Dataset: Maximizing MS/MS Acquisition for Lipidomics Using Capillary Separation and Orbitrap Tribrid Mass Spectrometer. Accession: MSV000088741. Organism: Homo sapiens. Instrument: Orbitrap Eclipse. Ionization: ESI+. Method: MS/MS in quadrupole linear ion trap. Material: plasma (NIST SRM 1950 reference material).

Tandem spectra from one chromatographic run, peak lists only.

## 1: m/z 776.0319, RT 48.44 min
88.1210 999
102.0680 448
386.8500 148
387.9521 193
429.9460 234
458.7621 189
470.8720 239
471.7200 301
482.7391 179
495.7891 146
515.8801 133
517.8651 334
544.9820 203
546.0320 180
550.0660 308
567.9220 183
581.8801 458
582.3540 167
586.0320 226
594.8900 142
609.0361 471
718.8351 415

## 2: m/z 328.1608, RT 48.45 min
57.0171 107
68.9780 44
72.9860 117
84.9920 33
91.0451 108
98.8760 167
111.0610 70
129.1541 31
152.9990 45
221.0910 912
224.9651 326
227.0170 86
230.1000 48
233.7761 36
238.2300 46
239.1010 999
243.9880 53
251.0181 62
268.1431 63
286.1680 35
310.3151 36

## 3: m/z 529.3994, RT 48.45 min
84.9880 46
86.0210 84
102.0451 999
103.0840 316
104.1040 486
184.0820 664
511.3600 157

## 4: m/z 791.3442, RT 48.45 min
86.0860 37
121.0601 75
133.0760 44
184.0811 999
252.0360 41
314.2570 299
315.3770 424
315.8680 40
440.2251 35
479.0110 41
495.2660 37
495.8081 35
521.3340 52
521.6710 36
526.5090 34
539.5560 44
547.4810 40
651.4960 100
666.7830 34
717.3970 35
774.1981 51
775.2070 187

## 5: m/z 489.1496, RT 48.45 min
73.0301 311
73.9791 324
74.9380 194
90.9561 98
102.1091 299
105.0370 999
119.0670 94
123.1080 419
149.0731 130
197.0341 122
328.2300 424
334.3531 109
393.0691 93
400.9150 105
411.0731 937
411.4170 108
418.9560 766
433.1951 233
443.9390 92
445.1000 95
454.2281 114
471.2220 219

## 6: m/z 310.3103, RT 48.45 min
56.9941 416
59.0190 832
60.0150 160
68.9590 195
81.0631 84
82.9841 194
95.0710 129
97.0970 232
100.9950 999
107.0221 127
109.1181 164
123.0250 183
131.1071 114
135.0480 190
139.0860 88
149.0400 109
156.1901 87
167.0080 80
203.0451 86
209.0411 129
219.0960 112
265.2161 223

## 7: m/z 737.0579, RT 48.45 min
88.0891 476
103.1040 240
280.1750 173
384.9850 408
399.4481 260
400.9521 293
426.8461 597
441.8310 579
468.8711 763
483.8521 370
498.0700 353
510.9780 744
511.6750 251
526.0020 621
537.9410 268
542.9260 169
552.8931 999
553.3411 190
585.0080 232
619.9150 439
658.9200 870
677.0051 176

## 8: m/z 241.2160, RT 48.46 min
54.9360 430
56.9941 999
69.0001 611
71.0591 237
73.0220 228
81.0750 219
95.0500 243
97.0420 424
102.0591 355
105.0140 388
109.1020 222
111.1431 208
114.1041 189
120.9290 219
139.0431 202
166.9530 211
181.1520 245
185.1510 236
195.0651 243
213.1550 194
222.8160 289
223.1220 348

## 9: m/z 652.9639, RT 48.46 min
343.0660 278
386.6640 222
401.6870 276
428.8000 346
429.7991 717
443.6550 265
445.2041 256
447.2461 206
471.8770 999
485.8700 471
504.7960 201
511.9800 223
513.6750 477
514.0760 749
522.6100 371
528.7780 574
531.5190 264
531.8740 249
556.0291 861
556.4820 320
588.0010 220
614.1230 195

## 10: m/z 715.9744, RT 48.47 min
356.9871 230
384.4691 322
384.8581 536
424.8550 101
426.8810 999
441.7370 198
442.1511 140
468.4001 127
468.8860 720
483.8240 388
510.9550 897
514.7971 392
521.9300 262
537.0450 137
537.7910 157
542.9410 425
549.8470 115
563.8760 177
564.7280 230
578.9540 667
591.9900 259
605.9930 503

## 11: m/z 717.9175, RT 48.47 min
358.7800 221
386.6550 371
386.9930 333
402.9210 342
428.7790 999
442.7711 272
444.0901 231
470.9101 756
485.0610 213
486.0811 203
495.8470 268
510.9891 316
512.2231 256
512.8870 886
516.8190 332
517.1771 248
523.7471 686
544.8800 374
580.9070 534
593.9111 400
607.8480 327
608.2160 309

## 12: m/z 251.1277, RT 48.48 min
57.0220 95
58.9921 999
80.9860 35
95.0950 128
98.9950 260
105.0240 36
117.1100 37
120.1230 68
148.9650 264
153.1330 89
175.0040 44
177.1240 40
191.1561 53
195.0050 46
232.8270 31
233.2291 46

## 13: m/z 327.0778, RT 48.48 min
56.9430 65
73.0040 70
88.0240 57
91.0220 63
98.9680 244
102.0250 55
111.1071 36
154.0850 64
175.9890 37
221.0441 786
225.0560 307
226.9830 79
232.8000 34
233.9870 99
239.0110 999
240.1180 44
252.0101 37
282.2950 30

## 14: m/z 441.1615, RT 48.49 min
69.0340 46
88.0200 71
96.9150 48
99.0731 999
109.1380 40
110.9190 52
120.9800 37
123.0790 47
148.9261 46
159.0821 76
199.1471 46
237.9180 36
352.1170 435
352.7470 40
354.8430 40
356.3520 91
356.8330 370
371.0040 66
381.1980 111
398.4821 53
398.9190 47
423.2440 40

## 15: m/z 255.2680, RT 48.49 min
54.9820 191
56.9690 999
68.9790 622
81.0650 226
83.0460 448
95.0940 313
97.0670 413
98.9320 262
111.0861 251
121.1080 177
123.0321 328
129.0790 153
135.0670 235
137.1050 175
142.0701 184
143.0550 157
149.0291 208
156.9990 181
194.9041 256
199.1171 236
209.1070 296
237.1021 211

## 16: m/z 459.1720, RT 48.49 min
88.0740 220
91.0111 284
119.1190 152
148.9750 579
149.9971 386
159.0340 135
167.0490 604
168.0400 292
221.1061 376
221.9670 253
225.0600 999
226.0780 786
227.9310 133
239.1540 741
239.9940 491
281.9800 162
296.1620 248
298.9960 530
299.7410 203
300.0930 772
370.0190 165
383.3611 294

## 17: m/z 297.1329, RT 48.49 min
54.9241 131
57.0350 211
68.9890 104
70.9871 104
72.9751 254
74.9960 93
81.0260 73
83.0570 90
91.0840 171
93.0270 71
95.1260 63
111.0670 68
123.1361 45
125.0210 44
135.1631 47
225.0361 363
226.0830 188
227.0350 999
228.8970 167
241.0341 42
281.0951 122
283.0591 144

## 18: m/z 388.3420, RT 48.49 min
57.0510 171
71.0110 140
73.0511 44
87.9991 68
91.0520 63
101.0281 197
102.0661 69
110.9820 505
128.9270 999
147.0840 602
148.9820 44
166.8860 39
224.9570 54
226.2120 50
226.9880 73
227.9381 96
242.2250 43
259.0341 36
284.8690 35
301.8800 35
355.0660 173
360.8450 34

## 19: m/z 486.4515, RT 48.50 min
58.9170 346
59.9220 999
88.1251 484
102.0640 444
142.8861 40
147.0331 31
183.9641 36
193.2390 32
202.0211 61
202.9841 52
247.0800 37
252.8590 34
324.0190 70
325.7190 33
327.0370 35
351.2060 47
358.8040 171
393.7450 51
403.0280 40
415.9790 33
431.0741 39
486.4520 238

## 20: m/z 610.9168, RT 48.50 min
73.0030 117
149.1010 68
221.0370 199
221.9090 83
239.2030 106
239.9900 87
284.9171 220
285.9901 114
299.0721 214
355.0770 661
356.0850 999
373.9001 79
402.2840 64
415.7291 70
419.7921 73
426.7411 247
441.8631 127
469.1410 166
510.7640 193
511.0830 113
514.8760 66
542.9191 133

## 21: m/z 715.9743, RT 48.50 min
357.9510 221
383.9050 214
384.7740 423
385.7840 999
399.7931 237
426.7220 361
427.9091 759
441.9150 257
468.7440 304
469.7500 681
470.1730 402
484.6920 211
510.8271 315
511.8680 834
522.7921 509
523.9000 181
543.8250 538
564.9290 234
565.7361 267
579.9360 856
593.0120 380
606.9271 668

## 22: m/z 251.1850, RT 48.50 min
56.9271 706
58.9300 999
60.0170 203
80.9920 93
84.9540 98
88.0760 121
95.0711 140
99.0270 244
101.0360 174
102.1091 994
120.0441 129
121.0921 125
134.9580 95
149.0760 172
166.0420 87
192.0141 173
196.0691 691
207.0190 109
208.8990 84
224.1100 165
234.1830 502
235.1270 944

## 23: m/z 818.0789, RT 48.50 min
184.0600 999
325.9460 264
356.7551 434
384.6981 681
400.8880 308
442.8600 450
468.7900 407
483.8310 400
484.7680 299
495.9190 434
500.2380 249
510.8630 442
522.2751 341
547.5541 264
552.6260 422
552.9810 483
553.3820 422
568.9310 217
585.0150 324
621.9190 346
698.0010 215
739.9260 286

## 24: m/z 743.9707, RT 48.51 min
384.7440 207
399.7390 98
412.8040 470
415.4871 57
426.4801 52
427.7800 394
442.8260 52
453.8700 53
454.7170 167
455.1111 166
468.5640 72
468.9240 96
469.8051 347
483.8100 51
496.7981 532
510.8470 99
511.8500 605
525.8140 175
538.9711 999
549.8870 53
578.8270 158
620.8931 976

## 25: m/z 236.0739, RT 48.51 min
57.0391 751
58.0440 224
59.0790 99
77.0480 95
89.0530 60
95.0011 377
102.1080 255
103.9720 125
105.0290 80
109.1140 49
113.0201 53
133.0131 46
135.1750 104
140.9200 570
179.0541 244
180.1371 714
181.0100 81
191.1340 47
208.1141 50
216.0641 47
218.2420 76
218.9801 999

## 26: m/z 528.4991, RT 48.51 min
102.1121 999
104.1170 324
183.9510 479
511.4360 106

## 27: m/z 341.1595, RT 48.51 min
54.9780 139
57.0301 143
71.0100 72
72.9721 781
75.0000 51
81.0230 41
85.1091 34
91.0161 718
95.0900 69
97.0450 37
99.0871 999
299.0150 34
324.8440 208
325.2470 118

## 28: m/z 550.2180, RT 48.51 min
221.1210 44
222.1310 54
223.0280 57
226.0700 52
227.0510 43
239.1221 64
240.1600 52
241.2200 48
296.1090 32
297.1911 46
300.0060 34
355.8310 32
357.0700 111
372.0960 57
384.7331 999
426.7711 594
468.9340 353
510.9680 126

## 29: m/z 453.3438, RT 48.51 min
70.9920 61
89.0211 33
102.1160 373
151.0911 64
177.1720 69
209.2610 120
209.7730 41
210.1800 158
215.0381 39
226.0560 49
239.9151 38
307.0741 32
326.1040 60
335.2380 60
336.1080 33
383.6541 78
392.7900 42
417.1181 65
425.2130 46
435.2930 999
436.4871 51
437.5370 33

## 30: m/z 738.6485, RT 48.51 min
184.0661 999
185.0701 82
534.8571 59
555.9261 31
625.5580 34

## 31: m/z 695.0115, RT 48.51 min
73.0700 102
149.0620 314
167.0770 500
221.0580 801
225.1550 966
227.1060 160
239.0240 999
280.9290 139
295.0990 688
299.0530 694
313.1151 226
355.1100 98
369.0901 539
386.8690 90
429.7290 105
470.9210 87
514.0731 111
528.8550 166
556.0090 457
587.9091 97
588.2410 85
591.8160 80

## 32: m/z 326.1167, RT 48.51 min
57.0101 100
58.9660 163
88.0071 41
102.1170 41
117.0551 41
121.1090 56
150.9080 35
182.9991 34
210.2120 46
224.0541 35
242.0530 999
284.1261 129

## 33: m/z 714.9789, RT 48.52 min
120.9850 140
383.7080 826
397.7410 183
398.9040 125
399.8000 305
425.0110 120
425.7171 660
440.8000 332
466.8491 142
467.8850 588
468.2990 185
482.7390 309
509.9420 999
513.8410 318
514.9180 119
520.7540 209
541.7800 258
562.9000 145
577.6970 218
578.0450 411
590.8190 150
604.9871 404

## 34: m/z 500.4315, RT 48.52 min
74.0981 999
102.1380 298
285.9890 30
358.7971 47
403.2520 30

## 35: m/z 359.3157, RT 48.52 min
54.9571 70
55.9470 38
56.9631 85
71.1000 78
72.9180 56
80.9310 54
91.0060 51
95.0010 61
97.0780 33
99.1040 999
100.0321 424
109.1060 47
123.1390 39
177.1200 34
226.1401 63
269.0830 52
270.0130 83
340.9750 47
341.3281 74
344.7191 32

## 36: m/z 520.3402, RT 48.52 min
68.9960 32
74.0810 74
85.1100 37
88.0531 245
102.0701 999
104.1200 344
108.9691 32
159.0841 40
167.0970 45
184.1061 483
212.9181 30
239.0591 41
240.0951 32
264.0191 40
264.7760 33
298.9010 98
300.0070 51
345.8381 61
502.3130 99

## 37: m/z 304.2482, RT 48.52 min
54.9701 103
56.9120 41
69.0240 999
70.8971 45
73.0790 64
82.9570 79
88.0950 75
90.9170 98
97.1190 39
99.0621 323
109.0320 78
113.0221 408
117.1301 58
125.0151 43
135.0200 82
143.0990 48
159.9880 83
171.1100 45
182.9811 80
198.9880 53
215.2210 153
287.2780 111

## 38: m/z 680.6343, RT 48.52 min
87.9820 146
95.0411 81
184.0960 104
312.2250 359
388.9150 103
430.9240 129
436.2201 88
443.4400 117
471.9531 99
473.0660 101
495.1730 173
495.4990 102
512.3290 100
514.7541 134
530.0190 86
551.3770 999
557.0521 269
607.2780 168
607.6100 395
662.5400 272
662.9940 98
663.4700 385

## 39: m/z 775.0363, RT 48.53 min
184.2280 84
315.3221 999
425.6820 235
426.1300 87
440.8680 83
466.8460 83
467.7520 418
483.1330 81
508.7811 95
509.9140 641
510.5781 81
512.8380 78
513.8470 277
524.7230 78
525.9820 105
541.9650 402
563.9301 119
577.9321 300
591.0720 139
604.8870 98
605.2180 130
715.0040 369

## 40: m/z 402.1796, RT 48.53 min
54.8921 77
73.0640 77
99.0021 999
100.0421 415
149.0450 177
149.9690 91
166.9660 170
168.1150 124
171.1840 107
221.0920 275
222.0570 370
225.0611 500
226.0051 731
228.0180 82
239.0470 237
239.9350 485
295.1161 170
296.0960 510
299.1240 79
299.9530 332
313.1450 68
314.0960 147

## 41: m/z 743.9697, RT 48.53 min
184.0680 214
399.7391 118
413.8610 178
427.7721 193
428.9740 215
454.6931 105
455.9360 263
469.9451 91
484.8370 102
496.9661 115
497.8980 271
499.8540 75
511.7420 181
512.8571 379
526.8011 233
538.8651 180
539.9301 999
540.3160 82
579.7350 107
620.8461 95
621.8231 610
622.3620 91

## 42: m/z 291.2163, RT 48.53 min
56.9571 309
58.9630 146
69.0450 103
81.0831 107
83.1020 100
95.0761 142
99.0231 93
104.9950 108
109.1051 90
121.0751 999
123.0160 140
134.9381 103
136.9760 97
147.0740 177
151.0440 94
159.0620 86
179.1920 77
197.0350 328
207.0980 108
212.9660 143
235.1911 135
273.1070 73

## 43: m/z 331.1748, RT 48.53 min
57.0040 146
66.9670 32
71.0631 114
72.9890 32
81.0270 144
83.0911 58
88.0100 50
92.0340 80
94.9860 130
99.0040 999
108.1360 59
111.0881 33
114.0271 49
117.0430 49
149.0171 83
161.0421 53
162.8630 52
175.0730 32
194.9111 31
222.9511 52
227.1711 38
313.2940 99

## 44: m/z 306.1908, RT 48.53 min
54.9270 60
57.0230 80
58.9551 83
71.0181 65
73.0320 221
85.0061 61
98.9790 999
104.8881 53
107.0810 65
111.1091 115
113.0001 160
114.0280 41
129.9210 56
182.9230 39
185.2171 47
204.1080 42
228.0821 47
243.9770 40
248.8360 60
260.0260 73
271.0520 48
289.3421 85

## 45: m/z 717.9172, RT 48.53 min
88.1071 907
102.1080 396
184.1100 999
284.0991 361
356.8000 449
369.3770 609
399.8831 309
469.9790 296
482.7971 327
483.7570 298
485.6750 367
496.6601 299
510.8361 286
518.4920 305
524.5381 452
525.7031 352
553.1630 392
553.9691 371
567.0891 295
609.0411 792
620.0640 381
658.8240 469

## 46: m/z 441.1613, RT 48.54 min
58.9250 43
88.0900 999
99.0690 213
100.0840 89
102.0600 341
103.1020 60
117.0431 93
122.9290 34
133.0911 33
228.0131 30
341.8910 53
353.0171 210
355.7370 63
357.3190 66
357.8680 245
368.1701 32
371.9471 407
375.7281 35
382.1601 42
399.7380 151
400.9441 43
425.1221 64

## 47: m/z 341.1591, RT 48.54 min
55.0060 89
56.9231 335
71.0300 138
72.9591 897
73.9691 287
83.0660 84
85.0501 102
91.0970 999
92.0210 283
98.9841 439
100.0141 165
120.8810 48
131.1350 53
141.9311 54
240.0370 54
246.3120 46
263.0700 59
267.1890 63
282.2421 86
296.1790 50
325.7331 91
326.0860 302

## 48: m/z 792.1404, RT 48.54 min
97.0250 120
121.0410 110
123.0380 113
183.8590 385
184.1880 471
185.0790 89
201.9521 85
228.0550 85
314.1510 202
315.3840 999
315.8130 116
420.0951 82
432.6740 84
472.5260 89
508.3791 84
549.7401 97
550.0480 137
550.3661 88
681.3490 98
712.1420 83
776.1110 148
776.4421 477

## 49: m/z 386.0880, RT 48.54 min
72.9730 167
74.0121 135
91.1050 100
92.0720 76
102.0640 44
149.0850 178
149.9640 56
166.9610 59
168.0601 49
221.1210 224
222.1381 350
225.1120 444
226.0650 641
227.0600 105
227.9060 66
239.0300 274
240.0831 277
282.1320 51
296.1320 84
300.0840 155
356.8070 57
357.7170 999

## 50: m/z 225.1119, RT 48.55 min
54.9481 212
56.9690 28
68.9580 22
79.0650 30
80.9750 89
93.0720 9
95.0880 22
99.0250 9
102.1120 30
105.0721 281
109.0940 15
123.0320 15
137.1700 15
147.0881 42
151.0871 11
165.0610 12
179.1761 9
196.9760 15
207.0850 18
209.0070 29
225.1080 999

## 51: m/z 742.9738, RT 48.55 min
95.0881 106
184.0450 685
355.7200 132
383.7630 449
411.7230 219
426.6591 286
453.8361 419
468.8410 252
482.6981 100
483.4211 130
495.5181 172
495.9510 205
509.8820 141
510.7740 868
524.6250 123
532.8210 119
537.9880 799
578.0101 104
619.9711 999
683.5590 199
701.0250 427
723.0251 113

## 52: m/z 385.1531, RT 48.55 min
73.0151 150
74.0530 68
90.9760 158
149.0071 265
150.8451 121
166.9780 132
168.9610 94
221.0530 200
223.0780 241
225.0000 718
226.0200 154
226.9471 999
228.9250 89
239.0880 298
241.0140 349
280.8661 89
297.1901 180
298.0440 159
299.0040 130
301.0490 290
358.6520 182
359.0580 146

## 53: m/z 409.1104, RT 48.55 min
71.0911 58
80.8680 63
84.0010 43
84.9910 91
88.0391 54
97.0320 46
135.0070 52
149.1581 48
194.9330 48
211.0971 117
229.0370 999
230.9011 80
271.0020 799
284.9720 57
291.9530 43
335.1460 43
352.9590 187
356.7690 139
357.0940 78
362.8841 43
380.6500 69
382.8881 49

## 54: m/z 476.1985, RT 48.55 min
88.0610 810
89.0911 424
102.0260 253
142.0480 999
148.9991 346
151.0030 245
166.8701 312
221.0990 303
222.8111 250
223.9910 276
227.0051 252
239.0431 364
240.0691 236
240.9970 308
296.1071 318
297.1080 441
298.0740 378
299.1140 243
299.9661 217
300.9260 416
302.0990 345
372.1140 864

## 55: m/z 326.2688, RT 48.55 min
57.0120 132
58.8951 427
87.9800 78
89.0430 92
117.0470 52
121.0650 104
142.0310 74
147.0140 30
149.0981 43
165.0990 58
183.0670 59
206.1580 38
223.9870 32
225.0881 48
242.0390 999
267.0240 36
284.0571 80
308.3820 30
309.2010 74

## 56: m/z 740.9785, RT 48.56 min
81.0291 120
86.0900 123
101.9030 233
109.1080 116
184.1991 535
185.0801 117
396.4351 177
425.0081 184
438.6790 148
451.8710 359
466.6581 117
467.9391 171
493.7471 596
502.2971 116
503.1410 138
508.9450 193
523.4220 123
529.8640 113
535.8040 999
544.8410 180
617.9880 376
717.5140 184

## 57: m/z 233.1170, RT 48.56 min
54.9361 339
56.9261 999
58.9820 492
91.0620 207
92.9890 439
95.0551 448
107.0770 390
109.0770 215
118.9600 248
121.0811 571
133.1570 246
135.0111 516
147.1140 321
149.0400 270
173.0460 438
177.1150 506
178.0191 287
187.1470 401
191.0531 400
204.9890 259
214.9361 340
217.1911 298

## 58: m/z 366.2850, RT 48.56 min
56.9901 929
59.0380 999
70.9410 129
83.0950 95
88.1140 886
99.0560 281
100.9860 559
102.0570 180
115.1240 157
117.0340 136
123.1570 99
135.0610 137
153.0861 101
157.0350 334
222.7880 88
262.1651 89
268.2670 119
272.1230 95
285.1180 136
298.8520 96
305.8920 125
331.2740 264

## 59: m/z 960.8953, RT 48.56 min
87.8950 192
97.0490 187
102.0950 999
122.9380 172
291.9230 198
319.2161 328
507.2010 135
546.5781 158
576.5590 178
603.4050 146
625.4520 148
629.4800 284
661.8710 173
673.3550 217
689.8750 262
747.4430 177
852.2060 157
853.6990 320
889.9240 203
890.8721 558
942.7150 235
960.9020 579

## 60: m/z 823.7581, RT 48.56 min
86.0730 145
102.1390 198
147.0970 162
184.0921 999
239.2251 102
468.6880 124
483.9810 154
519.4160 152
524.3140 197
524.6260 170
536.4010 117
549.4960 417
549.8840 126
550.4910 900
551.5671 151
552.5190 500
570.7780 100
578.4841 298
640.6580 555
665.5511 104
698.6640 191
823.7501 546

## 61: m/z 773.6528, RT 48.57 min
86.0340 63
148.9730 33
184.0641 999
185.0700 68
225.1741 43
239.0871 69
412.8761 33
424.6880 43
439.7050 44
466.7290 101
470.9310 34
481.8150 67
508.8781 220
512.8930 78
524.8760 47
540.8171 99
550.9601 45
577.1230 83
589.8320 40
603.9510 101
713.5771 38
714.0800 113

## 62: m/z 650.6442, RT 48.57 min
88.1020 176
184.1841 198
264.2111 954
265.0181 122
282.1520 258
354.8300 252
382.9261 351
397.7900 121
424.6640 354
425.0860 235
439.8600 282
440.8151 168
466.7790 820
467.1940 172
481.8571 224
509.0430 915
524.0380 342
541.1320 130
550.9520 999
583.0461 166
602.4700 129
632.5890 454

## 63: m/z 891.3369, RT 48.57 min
105.0611 148
227.1131 136
305.9160 156
314.2530 999
421.2201 290
465.7020 111
468.8590 138
470.1071 124
478.0840 103
481.3641 96
490.8510 140
509.3310 107
514.0110 238
537.0970 128
606.2840 118
617.6931 109
623.4290 119
721.3770 101
732.7720 140
747.4690 123
780.9601 90
838.1950 192
